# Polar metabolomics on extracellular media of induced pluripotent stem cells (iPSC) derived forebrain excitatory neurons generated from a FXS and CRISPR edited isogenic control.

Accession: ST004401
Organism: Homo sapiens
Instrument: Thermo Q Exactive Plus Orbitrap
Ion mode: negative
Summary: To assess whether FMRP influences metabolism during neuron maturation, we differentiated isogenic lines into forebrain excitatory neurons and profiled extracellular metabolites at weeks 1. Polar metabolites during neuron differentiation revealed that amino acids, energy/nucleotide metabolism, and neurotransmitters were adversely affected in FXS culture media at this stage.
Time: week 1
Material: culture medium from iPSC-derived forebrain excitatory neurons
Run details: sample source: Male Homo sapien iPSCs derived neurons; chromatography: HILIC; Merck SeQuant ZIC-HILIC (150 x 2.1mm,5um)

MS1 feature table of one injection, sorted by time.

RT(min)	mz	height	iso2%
0.89	107.039	3.9e4	-
0.89	192.041	3.8e4	-
0.89	219.052	3.5e4	-
0.91	106.048	7.0e4	-
0.91	125.054	3.8e4	-
0.93	124.059	6.7e4	-
0.93	99.055	6.5e4	-
0.93	127.014	6.3e4	-
0.93	175.025	5.8e4	-
0.93	181.072	4.6e4	-
0.93	221.068	3.8e4	-
0.93	188.939	3.6e4	-
0.93	113.023	3.5e4	-
0.93	133.991	3.4e4	-
0.96	93.028	4.6e4	-
0.96	205.109	4.1e4	-
0.96	165.030	3.8e4	-
0.96	99.925	3.7e4	-
0.96	82.048	3.4e4	-
0.98	197.058	6.9e4	-
0.98	220.101	4.8e4	-
0.98	90.970	4.7e4	-
0.98	194.057	4.4e4	-
0.98	195.052	4.2e4	-
0.98	185.070	3.6e4	-
1.01	122.966	5.3e4	-
1.01	96.019	3.9e4	-
1.01	147.019	3.9e4	-
1.03	109.051	6.8e4	-
1.03	206.068	6.3e4	-
1.06	141.020	6.0e4	-
1.06	201.041	5.4e4	-
1.06	214.092	4.8e4	-
1.08	221.104	6.2e4	-
1.08	173.065	5.5e4	-
1.08	85.039	5.4e4	-
1.08	160.087	5.3e4	-
1.08	130.929	5.0e4	-
1.08	182.056	4.6e4	-
1.08	167.045	4.2e4	-
